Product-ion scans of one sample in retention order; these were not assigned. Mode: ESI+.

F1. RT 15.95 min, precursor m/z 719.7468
312.928 <41>
436.209 <71>
463.010 <100>
465.088 <33>
489.147 <24>
491.334 <35>
497.234 <93>
504.178 <46>
531.584 <32>
577.304 <32>
583.334 <23>
635.557 <33>
636.284 <62>
640.240 <35>
656.494 <30>
657.585 <26>
662.365 <26>
671.213 <51>
677.866 <48>
715.399 <39>
716.585 <39>
717.645 <60>

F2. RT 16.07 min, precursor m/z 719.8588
463.272 <16>
476.991 <19>
477.250 <13>
489.178 <30>
518.615 <14>
519.178 <12>
531.240 <7>
545.310 <12>
569.521 <11>
576.303 <18>
582.677 <5>
640.349 <27>
648.395 <7>
649.210 <9>
662.179 <12>
671.803 <5>
672.232 <41>
673.055 <7>
674.366 <35>
699.897 <6>
702.586 <32>
717.413 <100>

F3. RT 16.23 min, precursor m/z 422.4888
134.072 <27>
147.912 <4>
148.135 <7>
162.042 <5>
194.983 <10>
322.132 <9>
323.095 <4>
336.101 <100>
337.101 <31>
337.316 <6>
338.109 <7>
350.289 <3>
351.110 <7>
364.031 <4>
365.103 <7>
392.334 <4>

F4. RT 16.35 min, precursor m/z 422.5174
133.991 <13>
135.018 <5>
149.043 <6>
170.959 <7>
176.062 <6>
212.272 <4>
238.053 <5>
238.939 <6>
295.978 <7>
296.273 <6>
322.235 <6>
323.096 <8>
336.039 <100>
336.184 <26>
337.081 <38>
337.949 <5>
350.118 <5>
351.088 <5>
364.147 <4>
365.147 <6>
366.087 <9>
377.089 <9>

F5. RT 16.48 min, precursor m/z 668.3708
584.200 <4>
586.358 <73>
587.338 <100>
588.330 <24>
589.738 <4>

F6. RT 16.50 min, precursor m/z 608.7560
224.990 <37>
249.022 <22>
279.021 <20>
380.365 <90>
399.022 <65>
407.054 <51>
460.929 <19>
495.240 <41>
508.365 <25>
522.743 <29>
524.334 <69>
526.147 <100>
535.334 <32>
547.244 <22>
551.428 <26>
552.209 <35>
560.490 <34>
563.678 <38>
565.335 <29>
588.616 <42>
606.224 <56>
606.590 <51>

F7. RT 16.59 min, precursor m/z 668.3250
390.944 <4>
403.053 <3>
419.020 <12>
420.065 <5>
456.178 <4>
469.242 <6>
474.241 <5>
530.129 <6>
540.709 <5>
557.178 <3>
558.022 <5>
586.338 <52>
587.332 <100>
588.342 <15>
589.355 <3>
651.433 <7>

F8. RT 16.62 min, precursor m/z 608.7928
190.834 <19>
240.085 <39>
255.096 <32>
268.896 <25>
322.053 <38>
329.022 <20>
339.115 <19>
355.021 <19>
365.022 <26>
366.974 <69>
392.741 <28>
462.803 <26>
473.928 <31>
506.339 <40>
527.311 <48>
527.459 <31>
546.366 <61>
549.178 <100>
551.490 <34>
551.869 <33>
562.132 <93>
606.346 <66>

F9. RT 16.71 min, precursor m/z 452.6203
172.079 <16>
184.092 <6>
196.929 <5>
238.986 <4>
310.291 <15>
312.242 <100>
313.281 <26>
369.744 <3>
407.026 <5>
426.241 <5>

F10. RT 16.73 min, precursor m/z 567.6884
311.022 <71>
311.215 <39>
327.017 <64>
375.272 <58>
381.897 <34>
382.150 <79>
425.147 <26>
425.959 <25>
430.710 <61>
443.116 <33>
444.303 <51>
485.960 <46>
492.209 <32>
493.085 <23>
499.178 <54>
507.274 <40>
521.303 <32>
521.493 <73>
529.241 <100>
532.209 <30>
548.334 <29>
550.490 <38>

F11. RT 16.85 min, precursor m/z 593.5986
188.993 <27>
196.780 <18>
339.111 <17>
346.898 <29>
357.147 <18>
419.397 <20>
423.803 <20>
453.053 <35>
462.178 <45>
481.053 <33>
509.149 <100>
510.115 <27>
511.161 <21>
519.240 <23>
523.271 <15>
531.022 <46>
548.335 <31>
549.116 <29>
549.344 <17>
574.227 <54>
591.282 <91>
591.556 <28>

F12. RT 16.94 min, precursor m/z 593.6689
226.936 <28>
227.084 <18>
242.959 <22>
324.147 <39>
355.053 <42>
366.304 <25>
366.960 <21>
383.053 <28>
392.897 <52>
412.897 <19>
495.178 <17>
507.178 <18>
509.172 <100>
509.680 <29>
510.063 <21>
523.616 <18>
524.680 <30>
535.054 <31>
536.053 <31>
546.116 <21>
549.145 <19>
591.364 <17>

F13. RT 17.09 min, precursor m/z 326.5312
126.084 <11>
184.189 <11>
186.120 <100>
187.055 <4>
222.959 <9>
282.147 <24>

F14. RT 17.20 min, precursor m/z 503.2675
242.053 <8>
243.084 <9>
248.867 <11>
266.106 <67>
281.772 <11>
297.960 <19>
338.948 <99>
340.030 <35>
352.679 <9>
366.037 <22>
370.147 <14>
379.397 <12>
389.928 <17>
409.740 <7>
419.016 <100>
419.827 <6>
421.045 <25>
422.015 <23>
422.997 <20>
438.710 <27>
472.023 <6>
501.399 <10>

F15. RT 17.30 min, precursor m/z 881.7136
305.866 <7>
363.209 <6>
543.243 <7>
577.377 <14>
577.660 <10>
596.420 <24>
597.466 <21>
598.477 <15>
599.439 <100>
600.389 <8>
601.373 <6>
603.357 <20>
622.272 <7>
623.381 <19>
625.476 <31>
626.456 <11>
798.561 <15>
798.901 <9>
799.572 <13>
799.899 <6>
830.119 <6>
839.368 <6>

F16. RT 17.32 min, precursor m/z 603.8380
265.147 <66>
291.835 <36>
302.115 <43>
340.053 <57>
350.897 <85>
363.053 <64>
383.052 <45>
413.494 <53>
420.994 <51>
442.866 <86>
447.118 <50>
475.251 <58>
493.147 <41>
500.928 <64>
511.522 <49>
520.303 <100>
521.376 <84>
522.554 <68>
540.271 <31>
580.134 <80>
582.553 <84>
601.302 <44>

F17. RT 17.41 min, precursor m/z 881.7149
321.241 <22>
427.210 <30>
489.084 <22>
595.348 <18>
597.337 <18>
597.557 <25>
599.456 <100>
623.960 <36>
625.354 <41>
723.584 <23>
745.503 <22>
751.680 <17>
771.678 <31>
797.711 <21>
798.644 <25>
799.523 <20>
825.602 <37>
833.272 <24>
834.716 <64>
861.783 <18>
862.463 <32>
864.149 <21>

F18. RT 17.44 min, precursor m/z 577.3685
162.991 <41>
244.115 <54>
295.012 <77>
310.897 <45>
313.178 <42>
342.962 <43>
418.429 <57>
446.897 <42>
455.215 <51>
458.869 <46>
479.053 <70>
482.741 <48>
492.459 <48>
492.898 <60>
494.875 <78>
495.275 <87>
495.928 <47>
514.522 <41>
536.929 <84>
555.990 <66>
559.087 <80>
575.253 <100>

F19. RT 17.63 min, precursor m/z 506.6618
233.834 <6>
259.022 <5>
266.175 <4>
268.179 <100>
282.883 <5>
296.899 <4>
338.053 <4>
340.342 <6>
341.011 <9>
342.065 <18>
342.923 <5>
344.012 <5>
367.241 <3>
380.045 <4>
382.029 <3>
423.022 <9>
423.900 <16>
424.098 <10>
424.789 <5>
487.710 <6>
502.113 <3>
502.340 <3>

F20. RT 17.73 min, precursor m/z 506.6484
170.116 <4>
212.841 <5>
226.988 <29>
255.084 <6>
267.053 <5>
268.155 <100>
268.983 <6>
269.233 <17>
339.068 <8>
339.967 <4>
340.124 <4>
341.027 <10>
341.956 <24>
342.961 <15>
343.997 <6>
381.960 <4>
422.036 <4>
423.950 <37>
424.961 <11>
425.905 <4>
479.772 <7>
484.778 <4>

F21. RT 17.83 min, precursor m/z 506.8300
212.991 <18>
226.941 <26>
254.803 <16>
266.193 <11>
268.203 <100>
335.006 <11>
341.087 <16>
341.990 <14>
342.803 <10>
343.919 <32>
344.120 <10>
373.021 <11>
408.058 <11>
423.095 <14>
423.462 <20>
423.791 <16>
423.987 <21>
424.746 <10>
433.053 <11>
441.772 <16>
465.878 <25>
480.929 <14>

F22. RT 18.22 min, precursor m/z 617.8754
237.928 <4>
279.863 <5>
333.995 <19>
334.992 <7>
336.054 <22>
344.754 <5>
473.084 <4>
499.217 <9>
533.652 <22>
535.235 <4>
535.625 <100>
536.371 <6>
536.586 <9>
543.866 <5>
554.278 <5>
555.362 <8>
556.636 <6>
558.062 <6>
559.938 <5>
570.144 <5>
577.803 <6>
597.587 <5>

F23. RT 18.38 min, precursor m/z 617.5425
313.274 <7>
315.982 <9>
332.990 <6>
333.969 <76>
334.889 <6>
335.973 <46>
347.991 <11>
356.208 <7>
387.803 <7>
531.942 <16>
533.567 <23>
534.781 <7>
535.612 <100>
536.637 <27>
553.723 <7>
554.055 <11>
554.626 <8>
554.982 <11>
555.302 <7>
555.773 <11>
569.962 <9>
572.834 <7>

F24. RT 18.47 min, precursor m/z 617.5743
213.053 <7>
235.958 <12>
331.917 <23>
334.010 <52>
335.039 <20>
335.742 <16>
336.013 <32>
432.022 <7>
532.046 <8>
533.371 <24>
533.642 <7>
535.611 <100>
536.038 <10>
536.593 <9>
554.180 <7>
554.908 <10>
560.305 <12>
568.996 <17>
570.028 <10>
571.928 <8>
599.350 <9>
616.053 <6>

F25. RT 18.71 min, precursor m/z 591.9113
225.897 <5>
235.955 <5>
249.960 <6>
253.899 <9>
291.761 <8>
293.053 <7>
305.018 <6>
315.835 <7>
329.930 <7>
331.941 <23>
333.941 <100>
335.013 <22>
336.061 <31>
341.928 <8>
354.822 <17>
356.351 <5>
547.054 <5>
549.147 <8>
566.896 <12>
572.147 <7>
572.617 <7>
574.462 <11>

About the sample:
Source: Fungi
Acquired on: amaZon X
Preparation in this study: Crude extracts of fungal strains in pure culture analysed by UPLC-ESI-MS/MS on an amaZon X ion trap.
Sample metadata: material: crude extract of pure fungal culture; method: UPLC-ESI-MS/MS, amaZon X; setting: root endosphere isolate
Dataset: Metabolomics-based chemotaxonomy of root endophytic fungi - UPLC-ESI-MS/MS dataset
